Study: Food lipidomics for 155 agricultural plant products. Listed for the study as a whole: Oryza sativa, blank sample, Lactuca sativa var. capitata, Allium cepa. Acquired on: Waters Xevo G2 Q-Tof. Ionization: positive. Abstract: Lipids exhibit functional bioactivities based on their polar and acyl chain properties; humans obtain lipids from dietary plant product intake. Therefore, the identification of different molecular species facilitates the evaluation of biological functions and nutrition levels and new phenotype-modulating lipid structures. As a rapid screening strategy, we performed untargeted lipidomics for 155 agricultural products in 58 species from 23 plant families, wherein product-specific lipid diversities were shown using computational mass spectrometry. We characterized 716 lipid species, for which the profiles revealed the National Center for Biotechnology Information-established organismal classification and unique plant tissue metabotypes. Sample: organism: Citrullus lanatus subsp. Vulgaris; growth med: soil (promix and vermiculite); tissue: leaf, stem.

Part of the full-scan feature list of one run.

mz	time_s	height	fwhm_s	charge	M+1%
603.423	109	5.1e2	4	-	-
547.355	109	9.7e2	3	-	-
1088.542	109	4.5e2	2	-	-
786.463	109	3.8e2	2	-	-
791.408	109	3.3e2	4	-	-
856.545	110	8.2e2	5	-	-
872.527	110	5.9e2	3	-	-
560.362	110	5.7e2	3	-	-
468.384	110	5.4e2	5	-	-
620.402	111	9.4e2	6	-	-
468.392	111	6.4e2	4	-	-
619.414	111	6.3e2	3	-	-
1048.097	111	3.3e2	4	-	-
574.358	111	9.3e2	4	-	-
169.134	111	5.4e2	4	-	-
756.486	111	3.7e2	4	-	-
1089.214	111	3.7e2	3	-	-
1047.594	112	6.7e2	2	-	-
744.486	112	6.3e2	4	-	-
139.044	112	3.6e2	2	-	-
128.111	112	3.5e2	6	-	-
597.383	112	3.3e2	3	-	-
746.420	112	1.0e3	1	-	-
634.413	112	6.2e2	5	-	-
585.421	112	5.0e2	3	-	-
1051.835	112	8.1e2	3	2	85
1047.349	112	5.5e2	2	2	90
600.411	112	5.4e2	4	-	-
255.237	112	3.8e2	4	-	-
1051.578	113	4.5e2	2	2	185
764.427	113	6.1e2	2	1	70
227.203	113	5.3e2	1	-	-
602.444	113	4.5e2	2	-	-
1051.825	113	4.5e2	2	2	153
752.398	113	4.0e2	3	-	-
1052.851	113	3.9e2	3	-	-
615.414	113	3.6e2	4	-	-
764.413	113	1.1e3	3	-	-
149.931	113	1.1e3	9	-	-
619.436	113	7.8e2	7	-	-
617.422	113	4.5e2	3	-	-
128.107	113	3.3e2	5	-	-
545.388	114	1.2e3	2	-	-
424.357	114	8.5e2	3	-	-
561.373	114	5.8e2	1	-	-
768.488	114	4.2e2	3	-	-
602.422	114	1.2e3	8	-	-
424.365	114	7.2e2	3	-	-
782.490	114	6.9e2	2	-	-
614.230	114	5.2e2	2	-	-
153.128	114	3.9e2	2	-	-
617.400	114	3.7e2	1	-	-
800.506	114	3.4e2	3	-	-
190.962	114	7.5e2	2	-	-
615.397	114	5.9e2	4	-	-
543.369	114	5.5e2	2	1	44
128.104	114	4.2e2	2	-	-
772.476	114	4.1e2	2	-	-
774.476	114	3.6e2	2	-	-
781.487	115	4.1e2	2	-	-
615.251	115	3.3e2	2	-	-
760.471	115	7.6e2	5	-	-
782.502	115	7.6e2	2	1	30
344.318	115	6.3e2	4	-	-
768.472	115	4.7e2	2	-	-
183.151	115	4.2e2	3	-	-
615.229	115	3.5e2	3	-	-
181.122	115	3.4e2	2	-	-
330.301	115	9.6e2	2	-	-
169.132	115	6.1e2	4	-	-
583.413	115	5.7e2	6	-	-
279.158	115	3.9e2	2	-	-
147.932	115	8.5e2	6	-	-
760.485	115	7.2e2	2	-	-
169.121	115	5.7e2	3	-	-
181.054	115	4.7e2	2	-	-
775.498	116	5.8e2	2	-	-
363.314	116	7.8e2	2	-	-
149.024	116	6.8e2	3	-	-
545.380	116	4.5e2	2	-	-
1002.592	116	6.4e2	3	-	-
170.123	116	4.1e2	2	-	-
562.386	116	3.5e2	5	-	-
1023.561	116	3.6e2	3	-	-
241.219	116	3.3e2	1	-	-
779.458	117	6.3e2	1	-	-
114.093	117	3.7e2	1	-	-
1000.585	117	3.2e2	3	-	-
1018.592	117	1.6e3	3	1	35
616.407	117	8.8e2	9	1	42
603.428	117	3.8e2	4	-	-
522.358	117	1.1e3	3	-	-
391.275	118	6.5e2	1	-	-
1410.439	118	5.3e2	5	-	-
791.459	118	3.4e2	2	-	-
1411.454	118	1.1e3	1	-	-
128.111	118	4.4e2	2	-	-
600.413	118	1.1e3	2	-	-
1411.771	118	8.9e2	2	-	-
1411.786	118	7.5e2	3	-	-
170.129	118	7.0e2	4	-	-
1061.846	118	4.0e2	2	-	-
620.421	118	3.3e2	4	-	-
1410.775	119	1.2e3	3	3	133
1412.120	119	8.8e2	2	-	-
1062.089	119	7.4e2	3	-	-
712.472	119	3.7e2	2	-	-
319.283	119	7.0e2	3	-	-
774.482	119	6.5e2	2	-	-
1033.577	119	4.9e2	3	-	-
128.108	119	3.8e2	2	-	-
1411.461	119	9.0e2	2	1	38
585.429	119	7.4e2	8	-	-
1062.336	119	6.8e2	2	2	123
742.469	119	5.7e2	2	-	-
243.206	119	5.6e2	1	-	-
1018.613	119	3.3e2	2	-	-
111.093	119	3.4e2	8	-	-
185.156	119	3.3e2	3	-	-
188.959	120	8.8e2	13	-	-
1061.577	120	5.0e2	3	-	-
1033.312	120	4.9e2	2	2	97
207.157	120	3.6e2	2	-	-
599.407	120	3.3e2	5	-	-
394.290	120	6.8e2	2	-	-
646.459	120	5.6e2	1	-	-
758.466	120	4.7e2	3	-	-
107.073	120	3.4e2	2	-	-
111.091	120	3.1e2	2	-	-
1082.876	120	1.5e3	3	3	157
261.222	120	1.5e3	4	-	-
1089.198	120	6.0e2	2	-	-
384.309	120	6.0e2	2	-	-
199.174	120	3.6e2	2	-	-
171.150	121	7.7e2	4	-	-
1397.126	121	7.1e2	3	-	-
1088.882	121	6.2e2	3	-	-
838.460	121	4.9e2	3	-	-
583.428	121	4.0e2	2	1	50
633.408	121	3.2e2	3	-	-
1084.216	121	1.4e3	3	-	-
275.253	121	6.1e2	3	-	-
392.273	121	5.9e2	3	-	-
181.122	121	3.6e2	2	-	-
114.092	121	3.4e2	2	-	-
370.294	121	9.8e2	4	1	24
376.272	121	8.6e2	4	-	-
646.452	121	3.7e2	3	1	39
139.046	121	3.4e2	1	-	-
702.465	122	8.5e2	1	-	-
243.211	122	4.6e2	2	-	-
617.406	122	4.4e2	3	-	-
522.351	122	8.0e2	4	-	-
633.400	122	5.4e2	2	-	-
1397.447	122	5.3e2	2	3	126
1051.093	122	3.9e2	1	-	-
128.109	122	4.1e2	2	-	-
712.484	122	3.9e2	1	-	-
1052.080	122	3.7e2	4	-	-
688.491	123	8.0e2	1	-	-
603.435	123	5.8e2	3	-	-
1051.340	123	5.1e2	3	2	123
692.438	123	3.8e2	2	-	-
255.227	123	3.2e2	2	-	-
347.329	123	6.1e2	2	-	-
742.471	123	4.2e2	2	-	-
190.958	123	7.5e2	6	-	-
688.455	123	4.0e2	2	-	-
1052.345	123	3.2e2	2	-	-
1051.597	123	5.3e2	3	-	-
603.419	123	4.1e2	3	-	-
171.151	124	5.9e2	2	-	-
128.106	124	4.7e2	3	-	-
523.357	124	3.8e2	5	-	-
283.268	124	3.6e2	2	-	-
617.416	124	9.1e2	2	-	-
687.443	124	7.4e2	5	-	-
1047.848	124	5.2e2	4	-	-
616.412	124	4.4e2	5	-	-
207.157	124	6.1e2	5	-	-
1062.340	124	3.5e2	3	-	-
315.252	124	3.2e2	2	-	-
691.400	124	1.1e3	4	1	42
171.149	125	7.1e2	18	-	-
744.471	125	3.5e2	6	-	-
188.956	126	6.5e2	7	-	-
718.462	126	3.3e2	5	-	-
813.510	126	3.7e2	3	-	-
114.093	126	3.7e2	6	-	-
798.493	127	8.3e2	3	1	43
1056.074	127	7.9e2	3	-	-
888.521	127	6.6e2	5	-	-
1405.123	127	8.9e2	6	3	374
1059.589	127	6.3e2	5	-	-
700.459	127	5.0e2	9	-	-
255.231	127	3.7e2	8	-	-
1058.080	128	1.7e3	4	1	86
285.220	128	1.3e3	3	1	25
1057.581	128	1.2e3	2	2	202
583.405	128	7.9e2	5	-	-
1029.068	129	8.0e2	2	-	-
1028.824	129	3.6e2	2	2	146
149.932	129	8.2e2	6	-	-
793.465	129	6.5e2	5	1	52
646.452	129	5.2e2	3	-	-
830.540	129	4.3e2	4	-	-
300.296	129	3.4e2	5	-	-
207.162	129	3.2e2	7	-	-
788.514	130	1.5e3	6	1	46
824.549	130	9.9e2	3	-	-
882.586	130	8.2e2	4	-	-
311.163	130	4.8e2	4	-	-
607.426	130	3.2e2	4	-	-
772.504	130	1.3e3	3	-	-
609.451	130	1.2e3	4	1	40
170.129	130	6.9e2	21	-	-
1029.552	130	5.6e2	5	-	-
184.073	130	5.4e2	4	-	-
830.497	130	4.3e2	5	-	-
844.517	130	3.7e2	4	-	-
1077.883	131	1.4e3	3	3	106
771.478	131	1.4e3	5	-	-
770.473	131	1.3e3	4	-	-
588.360	131	1.1e3	5	-	-
759.419	131	9.5e2	3	-	-
620.442	131	8.7e2	5	-	-
775.426	131	8.2e2	4	-	-
787.495	131	7.8e2	5	-	-
1195.652	131	7.3e2	3	-	-
1078.879	131	6.4e2	5	-	-
854.555	131	5.7e2	7	-	-
870.557	131	5.6e2	4	-	-
862.473	131	5.2e2	4	-	-
843.487	131	4.4e2	3	-	-
820.522	131	3.9e2	4	-	-
545.390	131	3.7e2	6	-	-
624.429	132	7.7e2	5	-	-
184.076	132	7.3e2	4	-	-
713.469	132	5.2e2	4	-	-
804.535	132	3.4e2	5	-	-
588.368	132	1.2e3	5	-	-
1078.550	132	1.0e3	4	-	-
147.929	133	6.6e2	11	-	-
717.418	133	5.3e2	3	-	-
712.468	133	1.1e3	4	-	-
633.404	133	4.0e2	4	-	-
714.488	133	3.4e2	5	-	-
616.400	134	4.3e2	8	-	-
337.271	134	6.5e2	5	-	-
179.072	134	5.4e2	6	-	-
585.422	135	7.1e2	9	-	-
438.790	135	5.1e2	5	-	-
188.947	135	4.2e2	4	-	-
758.499	136	5.6e2	8	-	-
149.025	137	5.3e2	9	-	-
986.568	137	3.8e2	5	-	-
183.148	137	3.6e2	6	-	-
263.235	137	1.5e3	4	-	-
603.424	137	6.1e2	7	-	-
355.283	138	1.4e3	8	-	-
377.265	138	8.8e2	5	-	-
185.117	138	7.6e2	4	-	-
372.304	138	7.2e2	5	-	-
169.135	138	5.3e2	8	-	-
1002.597	138	3.2e2	5	-	-
840.562	138	3.2e2	6	-	-
374.329	139	1.0e3	4	-	-
346.292	139	7.9e2	4	-	-
660.474	139	6.5e2	6	-	-
199.171	139	5.6e2	5	-	-
629.447	139	5.1e2	5	-	-
245.227	139	5.1e2	6	-	-
360.304	139	3.3e2	5	-	-
169.128	140	7.4e2	5	-	-
802.516	140	4.4e2	3	-	-
814.522	140	4.0e2	8	-	-
128.107	141	5.4e2	7	-	-
650.443	141	5.3e2	5	-	-
662.463	141	5.0e2	6	-	-
630.453	141	4.9e2	5	-	-
615.400	141	4.5e2	2	-	-
754.513	141	3.3e2	5	-	-
1083.214	141	9.1e2	5	-	-
800.507	141	1.0e3	5	1	37
616.410	141	7.6e2	9	-	-
629.463	141	6.6e2	8	-	-
190.957	141	5.9e2	11	-	-
547.406	141	5.6e2	4	-	-
496.417	141	3.2e2	3	-	-
810.525	141	3.2e2	5	-	-
1083.548	142	7.0e2	3	-	-
660.466	142	6.4e2	6	-	-
190.959	142	6.4e2	3	-	-
149.929	142	6.1e2	10	-	-
768.511	142	4.3e2	3	-	-
300.290	142	4.1e2	3	-	-
170.129	142	6.8e2	17	-	-
620.437	143	6.4e2	6	-	-
811.509	143	3.6e2	5	-	-
1268.353	143	3.6e2	3	1	94
147.930	144	7.1e2	4	-	-
560.405	144	5.8e2	4	-	-
1002.607	144	4.0e2	5	1	71
114.093	144	3.5e2	6	-	-
743.440	145	1.2e3	3	-	-
721.453	145	1.2e3	5	1	73
580.397	145	9.0e2	6	-	-
986.615	145	4.4e2	5	-	-
1153.001	145	1.6e3	3	3	108
581.388	145	4.7e2	8	-	-
585.438	146	1.5e3	4	-	-
567.375	146	1.2e3	5	-	-
604.438	146	8.5e2	6	-	-
525.373	146	6.4e2	6	-	-
1002.582	147	6.2e2	4	-	-
773.525	147	3.8e2	8	-	-
524.356	148	5.7e2	5	-	-
1083.878	148	7.4e2	3	-	-
169.137	148	5.8e2	4	-	-
680.481	148	4.9e2	8	-	-
301.217	148	4.2e2	5	-	-
617.428	149	1.3e3	7	-	-
790.532	149	4.0e2	11	-	-
697.475	149	3.5e2	9	-	-
285.218	150	4.6e2	13	-	-
789.513	150	4.2e2	10	-	-
313.271	151	1.4e3	4	-	-
586.427	151	9.4e2	11	-	-
331.285	151	8.6e2	5	-	-
688.485	151	5.4e2	20	-	-
696.469	152	6.7e2	6	-	-
303.289	152	5.8e2	6	-	-
749.484	152	3.5e2	7	-	-
114.090	152	3.4e2	12	-	-
508.361	152	3.4e2	10	-	-
271.274	153	6.9e2	10	-	-
654.441	153	4.8e2	7	-	-
582.394	153	4.7e2	13	-	-
547.402	153	4.6e2	11	-	-
167.106	155	1.4e3	7	-	-
568.419	155	1.2e3	7	1	29
602.345	155	1.1e3	9	-	-
1077.547	155	8.7e2	8	3	301
491.354	155	7.6e2	11	-	-
190.959	155	6.4e2	39	-	-
678.470	155	5.8e2	9	-	-
207.160	155	4.4e2	7	-	-
1078.889	157	8.5e2	7	-	-
582.405	157	8.0e2	11	-	-
581.402	157	7.4e2	11	-	-
659.468	157	7.0e2	8	-	-
1079.222	157	4.1e2	11	-	-
199.172	157	3.1e2	16	-	-
420.283	158	1.2e3	8	-	-
428.284	158	7.1e2	6	-	-
420.297	158	8.6e2	11	-	-
568.434	158	7.1e2	10	-	-
147.933	159	1.3e3	20	-	-
379.260	159	3.8e2	9	-	-
607.291	160	1.3e3	4	-	-
586.421	160	7.1e2	11	-	-
778.495	160	6.0e2	4	-	-
643.481	160	3.6e2	17	-	-
183.151	160	3.2e2	9	-	-
188.959	161	7.2e2	8	-	-
271.276	161	6.9e2	6	-	-
690.513	161	4.2e2	13	-	-
826.546	162	4.0e2	6	-	-
841.563	163	7.8e2	6	-	-
935.574	163	6.4e2	4	-	-
155.110	163	6.4e2	6	-	-
199.168	163	5.6e2	9	-	-
170.137	163	5.3e2	16	-	-
375.270	163	3.7e2	4	-	-
509.362	164	1.3e3	6	-	-
968.592	164	8.1e2	8	-	-
602.507	164	5.4e2	7	-	-
125.109	164	5.2e2	11	-	-
170.124	165	6.4e2	14	-	-
645.423	165	5.9e2	8	-	-
774.514	165	4.9e2	5	-	-
213.185	165	3.7e2	16	-	-
612.462	165	3.4e2	5	-	-
617.420	166	1.5e3	4	-	-
823.535	166	9.2e2	4	-	-
611.467	166	8.2e2	8	-	-
169.134	166	5.4e2	17	-	-
581.401	167	5.9e2	6	-	-
129.103	167	4.3e2	19	-	-
114.091	167	4.0e2	19	-	-
777.506	169	1.1e3	8	-	-
311.233	171	6.4e2	7	-	-
586.430	172	1.2e3	10	-	-
411.779	172	4.9e2	8	-	-
128.107	173	4.2e2	21	-	-
683.524	174	8.3e2	8	-	-
410.769	174	5.7e2	11	-	-
864.573	174	4.2e2	15	-	-
350.260	176	1.6e3	6	-	-
310.308	176	8.8e2	8	-	-
